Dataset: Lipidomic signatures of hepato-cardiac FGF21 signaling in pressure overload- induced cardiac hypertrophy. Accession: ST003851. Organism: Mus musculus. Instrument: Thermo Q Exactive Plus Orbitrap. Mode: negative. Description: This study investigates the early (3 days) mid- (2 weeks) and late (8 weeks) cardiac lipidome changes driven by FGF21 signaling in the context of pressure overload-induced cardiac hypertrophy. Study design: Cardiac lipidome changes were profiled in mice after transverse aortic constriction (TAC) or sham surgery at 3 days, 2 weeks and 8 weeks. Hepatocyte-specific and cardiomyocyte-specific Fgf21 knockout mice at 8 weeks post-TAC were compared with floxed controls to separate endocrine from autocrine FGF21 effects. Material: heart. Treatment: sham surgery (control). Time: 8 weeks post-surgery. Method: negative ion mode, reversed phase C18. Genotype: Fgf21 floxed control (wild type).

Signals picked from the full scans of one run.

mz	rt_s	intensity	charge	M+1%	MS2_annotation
244.823	706	7.3e5	-	-
336.856	706	6.3e5	-	-
199.850	710	6.9e5	-	-
156.894	710	5.7e5	-	-
817.646	723	4.9e6	1	46	SM 39:1;O2, C44H89N2O6P [M+HCOO]-
609.558	736	8.6e5	1	41
159.893	736	6.4e5	-	-
199.850	739	6.4e5	-	-
156.894	739	5.8e5	-	-
243.899	744	3.0e6	-	-
245.895	745	1.2e6	-	-
198.903	745	8.5e5	-	-
199.850	745	6.7e5	-	-
199.850	748	6.5e5	-	-
246.824	750	1.0e6	-	-
200.858	751	2.2e6	-	-
828.592	754	1.0e6	1	52
778.577	755	9.1e5	1	52
204.940	755	5.3e5	-	-
802.577	759	1.6e7	1	50	C47H82NO7P [M-H]-
243.824	759	7.4e5	-	-
240.825	759	6.7e5	-	-
843.661	760	8.7e5	1	54	SM 41:2;O2, C46H91N2O6P [M+HCOO]-
199.850	767	6.0e5	-	-
156.894	769	5.6e5	-	-
199.850	773	6.6e5	-	-
160.892	773	6.2e5	-	-
244.897	779	5.0e6	1	3
198.903	779	1.8e6	-	-
243.899	781	9.7e6	-	-
245.895	781	4.0e6	-	-
217.878	781	6.2e5	-	-
702.545	782	7.3e5	1	42	C39H78NO7P [M-H]-
780.592	784	7.8e5	1	56
818.630	785	5.6e5	1	49
728.561	787	3.8e6	1	42	C41H79NO7P-
650.574	787	9.7e5	1	48
778.577	789	8.3e6	1	46	C45H82NO7P [M-H]-
874.666	789	1.0e6	1	51
857.676	791	3.5e7	1	54	SM 42:2;O2, C47H93N2O6P [M+HCOO]-
804.592	791	2.8e6	1	61
859.588	791	1.2e6	1	63
729.616	791	1.1e6	1	44
609.558	791	6.4e5	1	36
742.632	791	5.3e5	1	33
831.661	792	6.4e7	1	52
745.611	792	1.7e6	1	36
762.601	792	1.6e6	1	48
771.641	792	8.7e5	1	42
725.642	792	7.5e5	1	42
843.593	792	6.1e5	1	75
945.638	792	5.6e5	1	62
848.650	793	1.7e6	1	51
821.632	793	5.9e5	1	74
158.081	794	7.1e5	-	-
834.624	795	1.1e6	1	51
730.577	795	9.4e5	1	40
860.640	796	4.2e6	1	48
754.577	797	5.8e6	1	45	C43H81NO7P-
780.592	797	2.3e6	1	49
806.609	798	5.1e5	1	56
638.574	803	8.3e6	1	45
655.564	803	2.2e6	-	-
200.858	803	7.6e5	-	-
756.593	804	1.4e6	1	48
746.572	804	5.7e5	-	-
198.903	804	5.2e5	-	-
772.587	805	2.5e6	1	51	PE 38:1, C43H84NO8P [M-H]-
737.595	805	1.3e6	1	53
690.605	807	3.2e6	1	47	C43H80NO5-
828.659	807	1.7e6	1	47
859.693	807	1.2e6	1	51
707.595	807	8.7e5	1	54
845.648	807	5.2e5	-	-
243.899	809	6.9e6	-	-
664.590	809	6.9e6	1	41	C41H78NO5-
245.895	809	2.7e6	-	-
681.580	809	2.0e6	1	40
244.897	809	1.7e6	1	7
833.678	809	8.5e5	1	52
198.903	809	6.9e5	-	-
871.692	811	5.5e5	1	57	SM 43:2;O2, C48H95N2O6P [M+HCOO]-
845.677	813	2.1e7	1	52
862.666	813	1.2e6	1	49
856.624	815	6.3e5	1	51
637.590	816	1.5e6	1	41
654.580	816	5.8e5	1	45
806.608	816	5.5e5	1	50
830.608	817	8.4e5	1	51	C49H86NO7P [M-H]-
652.590	822	2.6e6	1	43
669.580	822	8.1e5	1	39
820.645	822	5.5e5	1	55
730.577	823	5.2e5	1	48	C41H81NO7P-
198.903	823	8.7e5	-	-
842.674	824	6.5e5	1	42
756.592	825	6.7e5	1	46
244.897	826	2.4e6	-	-
678.605	827	3.3e6	1	42
695.595	827	9.4e5	1	44
243.899	828	8.1e6	-	-
245.895	828	3.1e6	-	-
859.692	831	1.6e7	1	54
876.682	831	1.1e6	1	50
692.621	838	8.6e6	1	46
709.611	838	2.5e6	1	43
765.626	838	1.0e6	1	54
806.598	838	7.1e5	1	52
666.605	839	9.9e6	1	48
683.595	839	2.5e6	1	45
204.940	839	8.0e5	-	-
780.583	839	5.9e5	1	55
202.939	839	5.2e5	-	-
201.940	839	5.0e5	-	-
856.690	841	7.8e5	1	52
692.621	845	3.0e6	1	48
709.611	845	1.0e6	1	43
156.894	846	5.3e5	-	-
246.824	847	5.6e5	-	-
873.708	849	5.3e5	1	52
697.611	856	1.6e6	1	40
680.621	857	4.9e6	1	47
1009.749	858	6.2e5	1	57	C58H106O11P-
1028.771	859	1.0e6	1	65
171.884	859	7.4e5	-	-
247.892	859	6.7e5	-	-
190.858	859	6.0e5	-	-
197.851	859	6.0e5	-	-
216.880	859	5.6e5	-	-
243.899	861	1.4e7	-	-
245.895	861	5.3e6	-	-
244.897	861	4.6e6	1	6
325.185	861	2.8e6	-	-
198.903	861	1.7e6	-	-
217.878	861	1.4e6	-	-
200.858	861	9.7e5	-	-
158.081	861	8.6e5	-	-
195.854	861	5.6e5	-	-
793.658	866	5.4e5	1	52
694.637	873	4.3e6	1	47
711.627	873	1.3e6	1	43
182.856	882	5.3e5	-	-
180.859	883	1.7e6	-	-
178.858	883	1.2e6	-	-
177.859	883	1.1e6	-	-
174.860	883	1.1e6	-	-
212.849	883	9.7e5	-	-
179.859	883	7.4e5	-	-
217.878	883	7.1e5	-	-
182.861	883	6.6e5	-	-
209.849	883	6.6e5	-	-
210.848	883	6.0e5	-	-
206.850	883	5.7e5	-	-
216.880	883	5.3e5	-	-
207.878	883	5.3e5	-	-
176.858	883	5.3e5	-	-
247.892	883	5.2e5	-	-
243.899	885	9.4e6	-	-
245.895	885	3.6e6	-	-
244.897	885	2.1e6	1	8
198.904	885	8.4e5	-	-
1495.966	890	3.7e6	1	83
243.899	898	2.1e6	-	-
245.895	898	8.1e5	-	-
1447.966	903	4.7e6	1	92
1497.982	907	8.2e5	1	76
244.897	914	8.3e5	-	-
1449.982	918	1.7e6	1	83
325.185	924	2.2e6	-	-
325.185	950	2.8e6	-	-
243.899	961	1.1e7	-	-
245.895	961	4.3e6	-	-
244.897	961	3.3e6	1	5
198.903	961	1.3e6	-	-
217.878	961	1.2e6	-	-
172.097	961	9.7e5	-	-
171.884	961	7.7e5	-	-
197.851	961	6.3e5	-	-
247.892	961	6.3e5	-	-
190.858	961	5.9e5	-	-
207.878	961	5.8e5	-	-
170.832	961	5.1e5	-	-
325.185	972	3.2e6	-	-
197.807	980	1.2e6	-	-
195.810	980	9.2e5	-	-
199.804	980	6.1e5	-	-
325.185	987	3.3e6	-	-
325.185	992	3.1e6	-	-
325.185	1024	3.3e6	-	-
325.185	1031	3.5e6	-	-
177.859	1045	6.6e5	-	-
265.148	1117	6.8e5	-	-
325.185	1124	5.9e6	1	19	C18H29O3S-
339.200	1124	3.3e6	-	-
297.153	1124	2.2e6	1	17	C16H25O3S-
762.601	1124	7.6e5	1	47
311.169	1125	4.6e6	-	-	C17H27O3S-
265.148	1125	7.7e5	-	-
158.081	1130	1.1e6	-	-
312.173	1130	8.1e5	-	-
311.164	1131	6.8e5	-	-
340.204	1131	6.5e5	1	10
231.931	1139	6.0e5	-	-
204.940	1147	1.3e6	1	4
202.939	1147	9.2e5	-	-
201.940	1147	8.1e5	1	4
198.941	1147	7.9e5	-	-
200.939	1147	5.1e5	-	-
161.884	1149	7.5e5	-	-
164.894	1149	6.9e5	-	-
159.884	1150	5.1e5	-	-
161.884	1185	5.8e5	-	-
